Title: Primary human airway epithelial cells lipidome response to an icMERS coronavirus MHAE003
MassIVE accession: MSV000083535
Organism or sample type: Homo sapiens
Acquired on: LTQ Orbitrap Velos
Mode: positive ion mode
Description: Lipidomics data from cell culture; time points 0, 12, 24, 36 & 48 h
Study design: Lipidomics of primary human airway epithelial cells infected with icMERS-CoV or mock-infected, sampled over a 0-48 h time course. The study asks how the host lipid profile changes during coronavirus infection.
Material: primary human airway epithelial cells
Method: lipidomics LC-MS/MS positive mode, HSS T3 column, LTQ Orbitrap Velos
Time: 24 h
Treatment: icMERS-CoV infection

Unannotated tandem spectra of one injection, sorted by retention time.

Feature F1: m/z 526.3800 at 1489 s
104.107,47 105.110,16 106.110,2 184.073,100
185.076,36 186.077,23 239.046,11 240.050,8
337.024,3 338.025,3 413.053,3 414.056,5
469.115,11 470.120,57 508.365,9 526.374,25

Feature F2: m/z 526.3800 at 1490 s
184.039,23 185.021,9 186.034,5 469.163,3
470.177,15 506.439,4 507.464,45 508.435,100
509.455,7

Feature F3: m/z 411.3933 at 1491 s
216.995,10 221.126,7 267.205,5 281.231,6
289.206,5 293.227,5 299.246,5 337.305,9
351.344,17 353.289,5 355.161,32 364.362,14
365.431,10 369.307,14 375.286,15 379.361,16
393.354,100 394.416,17

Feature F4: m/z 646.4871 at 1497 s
475.446,11 492.484,8 506.502,2 534.459,100
541.534,12 574.528,3 599.564,22 628.390,5
629.645,3 631.565,23

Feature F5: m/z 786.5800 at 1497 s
90.063,3 117.054,2 125.000,2 133.085,15
134.089,4 184.073,100 283.262,10 309.278,79
310.281,79 311.284,47

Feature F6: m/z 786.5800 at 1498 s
184.066,4 309.296,23 310.290,27 311.294,12
768.665,34 769.670,100

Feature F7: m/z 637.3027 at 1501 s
337.023,6 393.085,15 469.116,4 525.179,36
581.241,100 637.303,14

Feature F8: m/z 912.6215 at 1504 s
227.151,76 271.222,2 303.198,3 309.250,37
310.274,2 340.020,8 359.363,4 431.339,2
487.358,6 538.163,55 539.178,9 556.168,6
809.356,2 851.776,3 871.996,6 894.482,7
895.681,100 896.562,4

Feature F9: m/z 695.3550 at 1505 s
311.223,35 591.927,13 594.501,16 595.537,13
597.567,36 610.487,14 634.424,11 635.382,63
636.701,16 637.508,15 639.291,14 659.440,15
663.053,12 665.112,15 677.261,100 678.385,80
686.219,11 687.032,50

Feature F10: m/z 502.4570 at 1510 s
140.146,7 251.304,3 363.385,46 364.333,3
389.401,9 390.395,100 391.327,6 445.542,2
459.375,3 484.364,12 485.400,23

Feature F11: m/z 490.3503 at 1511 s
336.387,3 347.228,21 378.378,3 417.402,4
434.327,4 471.713,3 472.551,21 473.408,100

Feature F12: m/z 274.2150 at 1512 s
96.077,4 135.046,5 146.096,3 148.188,3
189.143,5 190.177,7 201.249,20 202.194,18
204.181,4 214.233,11 218.188,14 230.101,4
232.142,5 239.174,13 246.199,4 255.230,3
256.273,41 257.154,100

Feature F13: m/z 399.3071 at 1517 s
143.116,7 199.068,14 255.186,17 273.298,9
277.224,4 299.263,100 337.327,12 338.325,9
339.386,15 343.315,20 353.400,7 356.381,5
357.400,8 363.421,6 371.440,6 380.408,9
381.357,47 382.272,8

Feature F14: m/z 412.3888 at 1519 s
231.202,12 255.238,13 269.286,10 273.225,14
287.329,13 291.340,8 309.291,13 313.190,9
353.358,16 355.359,17 357.314,48 367.287,59
368.233,8 371.258,12 377.437,17 381.371,8
395.377,100 396.395,32

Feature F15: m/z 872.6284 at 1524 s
227.153,100 227.845,7 271.281,8 303.278,4
309.267,17 315.196,2 359.259,10 687.724,53
811.551,3 855.641,48

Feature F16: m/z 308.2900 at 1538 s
83.095,16 97.100,20 111.134,14 125.107,12
138.172,9 147.125,10 152.170,13 166.209,13
178.173,21 180.215,15 182.161,18 192.181,24
194.152,22 206.235,32 220.254,30 234.232,23
248.312,8 290.305,100

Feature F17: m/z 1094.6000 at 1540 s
341.392,9 493.350,31 569.354,5 609.528,5
625.477,59 626.224,5 777.574,100 778.254,3
779.059,3 853.642,2 909.691,54 910.754,3
973.677,4 1009.924,4 1034.318,4 1062.933,2
1076.804,3 1077.852,7

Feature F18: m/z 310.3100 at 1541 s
109.108,7 111.148,8 123.162,9 135.146,7
138.149,8 151.187,10 191.185,6 212.245,10
213.221,24 222.212,5 226.259,5 250.259,9
253.284,14 254.317,10 274.315,9 292.236,100
293.237,32 310.315,68

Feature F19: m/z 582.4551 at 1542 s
283.263,27 525.280,4 526.245,18 564.713,6
565.499,100 566.247,3

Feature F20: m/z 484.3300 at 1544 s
97.101,6 99.019,4 100.112,5 125.095,15
133.085,7 171.101,13 189.111,11 194.891,4
221.922,5 321.816,4 341.303,25 342.307,19
343.310,100 374.109,5 393.960,4 399.290,5
427.481,4 466.307,5

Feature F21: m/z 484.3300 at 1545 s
341.320,5 342.372,4 343.339,16 423.319,3
426.388,3 428.354,2 464.412,4 465.515,10
466.382,100 467.356,10

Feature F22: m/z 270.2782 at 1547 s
109.128,6 111.104,9 125.047,4 158.108,9
170.183,5 178.229,5 198.160,4 210.151,24
211.248,8 212.232,5 213.192,5 220.246,6
228.211,16 234.222,23 235.206,5 236.282,8
252.160,100 253.240,50

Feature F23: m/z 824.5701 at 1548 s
171.150,21 199.186,4 227.200,100 228.003,4
309.341,6 431.311,3 487.443,5 807.093,9
807.714,42

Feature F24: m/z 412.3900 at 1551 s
119.086,39 138.937,38 140.143,42 141.130,40
159.080,73 189.126,32 211.211,33 217.017,87
218.020,87 227.046,93 239.046,53 254.096,44
349.794,36 365.321,90 394.366,100

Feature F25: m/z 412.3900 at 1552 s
216.988,20 218.029,17 338.301,9 352.263,23
353.336,11 354.392,20 355.419,12 356.418,35
365.450,17 366.421,11 367.452,16 371.346,20
376.452,18 377.338,14 379.300,11 393.437,22
394.417,100 395.355,71

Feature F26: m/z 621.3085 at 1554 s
433.153,2 565.246,12 566.251,2 621.309,100

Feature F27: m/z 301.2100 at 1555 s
135.108,17 161.148,18 175.192,26 179.224,11
189.199,17 203.208,15 217.166,24 231.235,37
240.225,29 241.227,28 243.150,18 245.192,58
255.156,15 257.268,19 259.187,15 271.328,34
283.258,100 284.213,33

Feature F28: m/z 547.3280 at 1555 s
95.085,4 104.107,83 105.110,12 109.101,4
123.117,3 133.085,4 140.144,3 146.981,13
341.304,3 342.306,4 487.279,67 488.282,100
509.167,2

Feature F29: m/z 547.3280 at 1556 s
445.322,5 459.448,6 485.427,6 487.372,75
488.369,45 489.370,29 490.417,5 491.383,6
501.487,7 503.426,10 504.470,5 509.502,7
511.461,15 515.518,8 519.457,6 528.522,18
529.458,100 530.506,41

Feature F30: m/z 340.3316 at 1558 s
266.309,9 267.293,100 268.061,3 280.349,39
284.335,2 294.339,4 298.329,42 312.374,65
322.322,42

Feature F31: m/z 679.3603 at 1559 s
184.017,100 184.944,8 309.289,3 401.307,3
423.191,7 491.495,5 505.430,6 567.586,5
618.696,3 619.543,6 621.380,21 622.514,7
623.515,5 643.651,3 647.617,3 660.586,7
661.528,32 662.648,14

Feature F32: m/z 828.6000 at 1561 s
171.089,14 215.228,3 227.181,100 271.225,4
303.266,3 309.305,7 359.352,5 475.398,6
643.677,3 741.718,8 810.758,8 811.712,30

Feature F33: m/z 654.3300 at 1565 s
101.039,2 106.954,2 133.085,5 164.156,2
227.200,4 235.011,2 283.262,18 309.277,85
310.281,100 311.284,66 631.544,2 645.205,3

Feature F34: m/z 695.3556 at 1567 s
283.278,11 309.300,20 310.357,13 438.336,17
439.286,15 571.542,16 597.651,55 621.558,17
622.464,14 634.555,10 635.486,16 636.995,15
637.606,13 639.590,12 659.597,12 676.681,32
677.573,100 678.487,31

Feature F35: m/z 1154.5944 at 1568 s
454.373,15 578.445,12 695.539,25 765.681,17
788.701,13 789.583,21 795.057,13 798.697,11
827.667,29 828.399,16 872.422,23 940.907,14
1022.952,31 1118.704,28 1124.262,29 1137.327,56
1138.000,100 1139.852,23

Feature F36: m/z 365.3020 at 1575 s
97.009,19 109.112,6 123.136,8 151.152,6
191.218,4 207.248,5 223.202,4 239.295,7
243.259,7 291.261,5 305.294,7 307.271,13
309.267,12 323.399,5 337.414,6 346.405,9
347.334,100 348.339,13

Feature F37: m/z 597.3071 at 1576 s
330.141,10 340.268,38 341.250,41 499.173,11
537.122,35 538.205,15 539.469,18 540.525,12
541.369,55 551.620,10 555.347,9 561.493,17
562.639,10 564.499,10 578.482,67 579.487,100
580.518,32 588.857,12

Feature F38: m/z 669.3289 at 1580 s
181.026,15 245.093,5 283.109,4 301.156,10
313.119,11 369.182,81 501.142,5 557.205,41
613.268,100 669.330,35

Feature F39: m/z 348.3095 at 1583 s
93.084,30 95.085,66 97.101,48 109.101,89
121.102,45 123.116,45 154.119,77 194.994,36
219.771,32 254.252,34 330.275,100 330.313,52

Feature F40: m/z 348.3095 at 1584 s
133.043,12 151.044,40 152.060,15 154.155,16
222.173,12 234.142,8 236.282,9 286.349,13
288.343,10 290.152,8 292.315,10 306.257,8
313.140,12 316.307,8 320.299,9 329.370,11
330.232,100 331.296,49

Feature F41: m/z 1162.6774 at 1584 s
93.873,10 111.925,8 199.169,100 200.172,34
227.200,64 228.203,34 230.875,10 243.040,9
295.063,10 450.548,9 468.042,11 502.779,9
644.781,9 766.739,10 787.156,9 792.751,9
861.855,10 1113.678,9

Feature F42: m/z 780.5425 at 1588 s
171.118,38 227.207,100 431.422,3 487.375,5
531.434,2 721.602,7 762.877,5 763.632,46

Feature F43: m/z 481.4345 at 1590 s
359.305,4 363.293,5 379.460,6 393.443,5
407.392,10 421.219,21 422.380,4 423.366,14
424.257,4 425.430,9 435.428,7 437.520,6
445.438,17 449.452,16 451.463,4 462.501,15
463.477,100 464.407,17

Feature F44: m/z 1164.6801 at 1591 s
283.300,67 327.266,92 824.457,46 826.170,92
872.904,49 873.755,44 1023.379,64 1024.561,46
1054.699,50 1066.903,75 1076.044,68 1079.691,68
1092.642,56 1104.788,47 1115.979,59 1122.466,48
1138.131,43 1146.729,100

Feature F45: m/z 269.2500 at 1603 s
109.071,6 127.069,6 129.084,3 143.116,3
169.160,5 177.142,4 178.212,4 185.067,5
209.228,7 210.178,3 212.040,4 213.112,7
223.228,4 227.216,6 233.260,33 237.249,6
241.275,4 251.219,100

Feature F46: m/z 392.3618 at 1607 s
149.019,18 149.978,8 167.106,5 222.254,6
251.210,4 252.166,6 262.252,6 266.335,4
279.145,9 280.210,22 308.157,12 332.311,5
336.320,10 346.363,5 357.280,4 373.704,4
374.382,100 375.308,28

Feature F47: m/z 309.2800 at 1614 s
109.086,6 123.123,9 137.074,8 151.163,9
165.130,19 179.120,13 183.110,8 193.225,8
197.100,8 207.171,14 211.126,10 225.168,13
235.224,6 239.181,7 253.184,9 263.272,23
273.260,13 291.276,100

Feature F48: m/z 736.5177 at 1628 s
171.135,41 227.200,100 228.024,4 431.367,3
487.403,4 654.554,3 718.738,10 719.615,70

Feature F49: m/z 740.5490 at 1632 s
171.160,37 227.207,100 271.294,2 303.248,3
309.278,2 359.290,3 722.605,2 723.690,12

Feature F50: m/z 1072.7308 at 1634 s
227.144,100 243.191,5 271.228,11 287.060,5
331.271,10 359.279,10 375.316,5 459.340,3
487.519,3 531.600,3 707.509,3 795.742,3
829.723,3 857.791,4 887.718,4 987.819,7
1054.619,5 1055.805,50

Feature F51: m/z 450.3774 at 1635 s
390.480,3 392.375,2 431.894,3 432.526,18
433.414,100 434.296,3

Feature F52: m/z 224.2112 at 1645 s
110.148,18 124.094,67 125.167,5 127.119,8
138.144,61 141.154,6 152.141,100 153.172,8
164.083,6 165.163,2 167.136,25 167.856,3
178.165,2 181.174,11 182.157,4 206.249,16
207.226,9

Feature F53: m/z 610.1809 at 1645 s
149.045,15 167.055,6 221.084,24 225.042,2
239.094,17 281.050,11 285.009,29 299.061,22
309.278,4 310.281,6 344.976,5 355.069,100
400.984,8 415.035,10 418.994,9

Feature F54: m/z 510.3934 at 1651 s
104.094,29 168.063,6 169.103,4 282.268,4
311.346,12 338.397,4 426.439,6 449.112,4
450.475,12 451.302,6 452.413,19 465.665,6
466.722,7 474.495,5 475.540,7 492.485,74
493.507,100 501.940,79

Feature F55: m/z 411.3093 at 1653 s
149.069,20 217.013,58 233.271,13 271.166,7
289.218,86 299.290,11 337.406,8 338.357,19
351.401,25 353.304,10 355.287,49 364.414,16
365.402,7 369.305,11 375.363,11 392.344,33
393.335,100 394.475,25

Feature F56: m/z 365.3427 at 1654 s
95.114,4 109.106,10 123.126,24 137.131,5
151.157,8 165.187,11 177.172,4 179.158,4
191.159,8 205.207,11 207.152,4 219.238,4
233.222,7 305.256,6 307.349,13 329.352,14
347.359,100 365.339,4

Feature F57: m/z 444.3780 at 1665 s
231.188,10 285.314,14 289.164,11 341.155,15
345.370,10 358.383,28 360.283,11 365.426,18
381.444,10 384.300,33 386.348,30 388.436,62
402.112,16 408.469,22 409.386,22 426.350,100
427.360,96 435.412,24

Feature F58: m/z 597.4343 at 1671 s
227.957,8 309.236,9 369.017,4 435.476,7
471.438,5 509.567,6 512.481,6 537.751,10
539.609,21 540.594,12 541.524,25 561.014,5
561.738,5 565.097,5 572.533,12 579.625,56
580.534,100 581.616,9

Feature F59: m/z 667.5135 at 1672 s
102.091,2 103.039,46 104.042,5 123.116,3
202.106,5 309.278,90 310.281,100 440.288,3
496.352,26

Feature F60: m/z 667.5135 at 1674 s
309.289,51 310.287,68 526.487,3 527.449,2
567.676,3 580.467,100 601.159,3 611.554,2
649.542,10 650.495,8

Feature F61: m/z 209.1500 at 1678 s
95.125,10 107.131,3 109.082,4 111.069,3
121.163,2 125.100,4 131.076,4 149.085,18
153.132,5 163.191,17 165.215,3 167.164,6
173.166,54 191.187,100 192.162,7

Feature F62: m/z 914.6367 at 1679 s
311.361,56 615.540,2 853.702,2 897.154,11
897.781,100 898.679,2

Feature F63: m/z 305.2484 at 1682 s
109.088,4 135.039,32 139.089,9 149.094,17
151.028,18 163.073,7 165.087,20 175.108,100
175.884,3 177.105,16 179.103,4 189.162,4
191.145,5 203.143,19 217.161,4 221.206,5
249.147,4 287.255,54

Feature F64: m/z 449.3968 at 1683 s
95.085,3 109.101,4 123.116,3 127.072,2
225.145,5 239.197,5 294.314,74 295.318,100
337.270,13 351.321,10 391.353,4 449.395,40

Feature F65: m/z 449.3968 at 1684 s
109.108,3 225.087,10 239.187,4 294.311,17
295.312,99 333.315,6 337.284,46 351.348,8
375.315,4 389.422,10 391.423,9 393.157,9
403.394,5 413.402,18 417.460,12 431.417,100
432.325,8 433.158,4

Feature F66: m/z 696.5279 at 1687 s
171.079,43 227.158,100 238.175,2 271.192,2
303.295,3 309.282,3 359.294,3 413.411,3
636.486,3 638.583,4 664.655,2 678.519,6
679.551,16

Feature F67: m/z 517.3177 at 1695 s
347.371,6 391.190,10 429.309,6 435.419,44
443.387,7 457.456,20 459.428,20 461.352,12
471.357,11 473.366,6 475.452,7 476.402,9
481.589,9 485.413,5 498.535,10 499.436,100
500.375,13 508.432,5

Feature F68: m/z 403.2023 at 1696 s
291.166,4 347.209,100 384.390,3 385.360,11

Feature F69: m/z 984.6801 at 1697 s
199.158,19 227.184,100 228.103,4 243.227,3
271.211,3 331.255,5 337.268,5 359.357,3
459.387,3 487.461,3 503.397,3 531.467,4
575.519,3 741.584,3 769.704,3 949.786,3
966.284,4 967.737,35

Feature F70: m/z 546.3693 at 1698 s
255.145,5 403.431,8 413.508,4 459.299,65
485.498,6 486.440,15 487.498,15 488.426,10
490.442,5 493.455,5 496.504,5 501.546,4
510.336,10 511.333,8 527.583,16 528.526,51
529.491,100 537.930,12

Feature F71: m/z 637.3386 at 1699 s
165.031,13 229.098,2 239.083,2 241.062,8
297.124,12 353.187,97 393.085,4 525.153,4
525.221,22 581.199,7 581.282,96 637.342,100

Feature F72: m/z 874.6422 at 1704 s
311.290,75 355.342,2 443.339,6 689.816,11
813.865,2 856.934,10 857.764,100

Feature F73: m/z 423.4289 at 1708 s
140.075,100 301.327,2 349.412,9 363.444,2
387.432,6 405.427,45 406.435,8

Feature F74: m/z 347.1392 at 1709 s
123.077,4 151.150,5 165.201,10 189.189,3
191.163,3 207.199,5 221.100,5 225.270,3
235.243,4 247.215,4 249.270,4 287.274,4
289.285,5 291.076,100 291.957,3 301.247,4
311.322,6 329.367,41
